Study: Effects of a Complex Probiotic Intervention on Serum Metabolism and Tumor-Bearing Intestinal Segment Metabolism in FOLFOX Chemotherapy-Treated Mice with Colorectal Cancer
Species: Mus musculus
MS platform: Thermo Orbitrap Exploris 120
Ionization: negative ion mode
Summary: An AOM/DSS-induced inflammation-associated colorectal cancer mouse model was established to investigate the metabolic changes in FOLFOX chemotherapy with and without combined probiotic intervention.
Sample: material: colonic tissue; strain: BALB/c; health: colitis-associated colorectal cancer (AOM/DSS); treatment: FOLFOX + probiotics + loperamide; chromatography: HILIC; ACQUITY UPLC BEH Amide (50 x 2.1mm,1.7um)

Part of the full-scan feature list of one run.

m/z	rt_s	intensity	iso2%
232.952	259	5.5e5	-
244.969	259	3.6e5	-
200.965	259	3.2e5	-
310.929	259	3.1e5	-
581.085	259	2.8e5	-
214.941	259	2.3e5	-
254.899	259	1.8e5	-
317.027	259	1.6e5	-
310.956	259	1.4e5	-
176.956	259	1.3e5	-
198.954	260	2.0e5	-
202.119	260	1.3e5	-
282.974	261	7.5e5	-
330.996	261	6.0e5	-
281.978	261	1.9e5	-
189.003	261	1.4e5	-
289.114	261	5.6e5	-
362.049	261	1.5e5	-
262.953	262	5.7e5	-
610.111	262	4.8e5	-
154.947	262	1.6e5	-
242.965	262	1.3e5	-
640.138	263	3.4e5	-
340.930	263	2.0e5	-
447.061	263	2.8e5	-
365.929	263	1.5e5	-
553.090	264	5.5e5	-
319.043	264	1.5e5	-
423.029	264	1.5e5	-
341.024	265	1.3e6	-
294.992	265	7.0e5	-
343.999	265	5.9e5	-
258.037	265	5.1e5	-
370.998	265	5.1e5	-
281.003	265	4.0e5	-
372.970	265	3.6e5	-
322.017	265	3.3e5	-
563.015	265	2.2e5	-
823.042	265	2.1e5	-
386.973	265	1.8e5	-
